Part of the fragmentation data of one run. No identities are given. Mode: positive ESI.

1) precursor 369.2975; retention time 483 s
198.9694 <0.057>; 216.9803 <0.046>; 264.2670 <0.040>; 311.2977 <0.128>; 337.2060 <0.077>;
339.2105 <0.078>; 341.2004 <0.073>; 362.2659 <0.052>; 369.2982 <1.000>

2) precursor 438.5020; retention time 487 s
86.0969 <0.060>; 124.9985 <0.031>; 154.9413 <0.033>; 155.0099 <0.025>; 163.0156 <0.062>;
184.0727 <0.074>; 229.0759 <0.042>; 247.0854 <0.036>; 320.8985 <0.041>; 339.2256 <0.035>;
343.1909 <0.030>; 351.1835 <0.032>; 367.1946 <0.141>; 368.1977 <0.051>; 369.1946 <0.084>;
385.2026 <0.033>; 387.2078 <0.047>; 438.5038 <1.000>

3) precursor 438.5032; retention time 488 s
86.0966 <0.034>; 125.0021 <0.023>; 163.0145 <0.041>; 184.0723 <0.061>; 190.9623 <0.029>;
214.2579 <0.022>; 367.1966 <0.117>; 368.1933 <0.040>; 369.1942 <0.031>; 387.1987 <0.043>;
438.5038 <1.000>

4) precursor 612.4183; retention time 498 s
184.0708 <0.078>; 612.4153 <1.000>

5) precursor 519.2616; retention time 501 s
162.9450 <0.008>; 184.0769 <0.010>; 248.1467 <0.012>; 258.0403 <0.013>; 264.2688 <0.022>;
265.2741 <0.008>; 313.0905 <0.008>; 362.2585 <0.044>; 362.7565 <0.013>; 362.9526 <0.007>;
371.2666 <0.114>; 371.7627 <0.024>; 372.2665 <0.013>; 380.2698 <0.037>; 402.8560 <0.009>;
516.3926 <0.025>; 517.3903 <0.013>; 519.2618 <1.000>

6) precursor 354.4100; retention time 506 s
86.0949 <0.051>; 90.9775 <0.060>; 125.0011 <0.065>; 184.0728 <0.444>; 264.2671 <0.239>;
265.2685 <0.084>; 354.4102 <1.000>

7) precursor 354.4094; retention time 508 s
184.0729 <0.218>; 185.0762 <0.056>; 264.2680 <0.191>; 354.4089 <1.000>

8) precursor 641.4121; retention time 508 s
184.0728 <0.019>; 321.2101 <0.018>; 327.2303 <0.017>; 339.2191 <0.049>; 357.2291 <0.052>;
371.2660 <0.017>; 380.2705 <0.025>; 638.4358 <0.020>; 639.3928 <0.224>; 641.4094 <1.000>

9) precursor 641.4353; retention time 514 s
184.0696 <0.037>; 639.3987 <0.079>; 641.4366 <1.000>

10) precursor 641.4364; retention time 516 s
332.2924 <0.104>; 333.2929 <0.031>; 392.8470 <0.033>; 460.8205 <0.057>; 638.4304 <0.043>;
639.3915 <0.095>; 641.4324 <1.000>

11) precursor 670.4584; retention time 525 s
184.0720 <0.038>; 422.8160 <0.023>; 450.8222 <0.022>; 490.8132 <0.031>; 668.4307 <0.026>;
670.4572 <1.000>

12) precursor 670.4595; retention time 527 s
184.0784 <0.028>; 490.8108 <0.027>; 670.4573 <1.000>

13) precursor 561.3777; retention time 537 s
225.1069 <0.152>; 240.9183 <0.122>; 250.1789 <0.389>; 281.1379 <0.053>; 288.9223 <0.054>;
343.1989 <0.046>; 367.1970 <0.050>; 478.3275 <0.074>; 519.2635 <0.055>; 559.3142 <0.083>;
559.3771 <0.084>; 559.4352 <0.098>; 559.5245 <0.117>; 561.3758 <1.000>

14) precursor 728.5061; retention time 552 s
86.0979 <0.039>; 146.9820 <0.268>; 147.9837 <0.029>; 184.0732 <1.000>; 185.0753 <0.027>;
337.2733 <0.096>; 339.2893 <0.101>; 523.4742 <0.072>; 524.4782 <0.043>; 544.5076 <0.032>;
545.4556 <0.083>; 546.4540 <0.031>; 666.4764 <0.030>; 669.4451 <0.122>; 670.4504 <0.043>;
725.4722 <0.034>; 725.5551 <0.032>; 728.4988 <0.858>

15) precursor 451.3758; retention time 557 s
451.2450 <0.135>; 451.3737 <1.000>

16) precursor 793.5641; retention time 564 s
146.9812 <0.343>; 164.0082 <0.076>; 184.0729 <1.000>; 599.5065 <0.077>; 611.4701 <0.086>;
612.4717 <0.076>; 621.4876 <0.128>; 651.5374 <0.193>; 652.5429 <0.075>; 653.5471 <0.089>;
655.5688 <0.081>; 733.5169 <0.177>; 734.5129 <0.078>; 735.4556 <0.150>; 745.4755 <0.073>;
756.5532 <0.077>; 782.5648 <0.166>; 783.5760 <0.124>

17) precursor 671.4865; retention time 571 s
283.2617 <0.029>; 319.2241 <0.038>; 335.2148 <0.041>; 337.2730 <0.022>; 391.2468 <0.021>;
668.7854 <0.080>; 669.1134 <0.066>; 669.4527 <0.091>; 669.7910 <0.031>; 671.4854 <1.000>

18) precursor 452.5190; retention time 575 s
174.1527 <0.049>; 452.5200 <1.000>

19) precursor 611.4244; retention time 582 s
104.1054 <0.058>; 184.0732 <0.180>; 184.8898 <0.059>; 255.2335 <0.115>; 608.4642 <0.128>;
609.4775 <0.040>; 611.4254 <1.000>

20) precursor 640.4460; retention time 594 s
226.9477 <0.059>; 283.2631 <0.149>; 311.2928 <0.059>; 333.2082 <0.074>; 638.7369 <0.076>;
640.4490 <1.000>

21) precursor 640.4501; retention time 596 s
145.0977 <0.040>; 283.2578 <0.082>; 322.8705 <0.047>; 333.2065 <0.052>; 640.4493 <1.000>

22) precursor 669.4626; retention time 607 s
90.9755 <0.060>; 158.9658 <0.122>; 226.9507 <0.155>; 265.9620 <0.074>; 333.2055 <0.050>;
389.2308 <0.089>; 669.4676 <1.000>

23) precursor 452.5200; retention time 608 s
184.8880 <0.062>; 187.0358 <0.370>; 188.0390 <0.034>; 452.5186 <1.000>

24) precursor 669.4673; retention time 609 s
90.9759 <0.037>; 129.9871 <0.036>; 158.9633 <0.123>; 226.9518 <0.150>; 333.2049 <0.098>;
466.4101 <0.044>; 657.1778 <0.036>; 667.9644 <0.047>; 669.4676 <1.000>

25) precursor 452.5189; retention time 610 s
184.8906 <0.049>; 187.0367 <0.308>; 452.5177 <1.000>

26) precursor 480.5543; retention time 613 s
107.9664 <0.051>; 142.1225 <0.055>; 242.2834 <0.063>; 478.5273 <0.065>; 480.5512 <1.000>

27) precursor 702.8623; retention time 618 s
90.9776 <0.090>; 158.9642 <0.332>; 226.9514 <1.000>; 294.9417 <0.065>; 362.9267 <0.169>;
698.9912 <0.091>; 699.4935 <0.135>; 700.5153 <0.056>

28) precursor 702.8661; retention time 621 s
90.9776 <0.089>; 158.9648 <0.205>; 226.9529 <1.000>; 227.9548 <0.047>; 265.9669 <0.054>;
294.9420 <0.046>; 362.9263 <0.139>; 430.9144 <0.066>; 698.9924 <0.065>; 699.4938 <0.275>;
699.9958 <0.094>; 700.5057 <0.050>

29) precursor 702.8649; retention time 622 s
90.9757 <0.063>; 158.9639 <0.258>; 184.0745 <0.059>; 226.9512 <1.000>; 265.9649 <0.054>;
294.9362 <0.079>; 362.9256 <0.212>; 430.9172 <0.065>; 699.0038 <0.080>; 699.4114 <0.135>;
699.5023 <0.221>; 699.9934 <0.066>; 700.4194 <0.106>; 700.5054 <0.119>

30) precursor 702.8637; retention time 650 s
90.9780 <0.091>; 158.9635 <0.227>; 226.9511 <1.000>; 227.9548 <0.037>; 294.9371 <0.029>;
362.9268 <0.171>; 430.9115 <0.045>; 645.3637 <0.045>

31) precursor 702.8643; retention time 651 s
90.9768 <0.064>; 158.9643 <0.241>; 226.9520 <1.000>; 265.9628 <0.037>; 294.9381 <0.058>;
362.9244 <0.136>; 430.9128 <0.047>; 645.3671 <0.048>; 678.1349 <0.021>; 700.9694 <0.023>

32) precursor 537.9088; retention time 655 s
90.9748 <0.072>; 129.9879 <0.345>; 158.9628 <0.164>; 197.9754 <0.153>; 226.9527 <0.068>;
252.2705 <0.107>; 264.2684 <1.000>; 265.2689 <0.140>; 265.9612 <0.192>; 266.2758 <0.037>;
282.2798 <0.180>; 520.5060 <0.037>; 536.3415 <0.038>

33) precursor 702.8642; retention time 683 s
90.9780 <0.064>; 158.9644 <0.223>; 226.9511 <1.000>; 227.9581 <0.030>; 294.9375 <0.042>;
362.9287 <0.144>; 430.9117 <0.047>

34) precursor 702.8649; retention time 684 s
90.9767 <0.066>; 158.9639 <0.233>; 226.9512 <1.000>; 227.9551 <0.061>; 265.9630 <0.033>;
294.9359 <0.024>; 362.9269 <0.175>; 363.9227 <0.025>; 430.9110 <0.069>

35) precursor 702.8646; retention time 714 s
90.9768 <0.082>; 158.9638 <0.169>; 226.9514 <1.000>; 227.9532 <0.051>; 265.9565 <0.024>;
294.9419 <0.046>; 362.9254 <0.121>; 430.9098 <0.052>

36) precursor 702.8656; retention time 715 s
90.9778 <0.081>; 129.9882 <0.025>; 158.9647 <0.295>; 226.9516 <1.000>; 227.9551 <0.034>;
294.9388 <0.054>; 362.9255 <0.147>; 430.9167 <0.073>

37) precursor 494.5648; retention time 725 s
90.9772 <0.082>; 158.9639 <0.195>; 226.9505 <0.149>; 492.5529 <0.037>; 494.5663 <1.000>

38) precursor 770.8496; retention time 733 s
90.9783 <0.077>; 120.9665 <0.033>; 146.9835 <0.027>; 158.9648 <0.161>; 164.0089 <0.048>;
184.0731 <0.192>; 185.0773 <0.021>; 216.9221 <0.030>; 226.9514 <1.000>; 227.9556 <0.054>;
288.9208 <0.076>; 292.9222 <0.023>; 294.9393 <0.053>; 362.9278 <0.168>; 430.9155 <0.064>;
629.5020 <0.023>; 727.4583 <0.031>; 728.4730 <0.023>

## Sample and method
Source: Mus musculus
Acquired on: impact
Study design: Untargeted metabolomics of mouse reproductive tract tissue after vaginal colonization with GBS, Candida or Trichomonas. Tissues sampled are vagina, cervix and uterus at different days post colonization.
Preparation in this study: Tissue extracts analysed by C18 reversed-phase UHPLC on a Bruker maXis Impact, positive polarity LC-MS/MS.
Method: C18 RP-UHPLC positive maXis Impact
Material: vagina
Treatment: GBS colonization
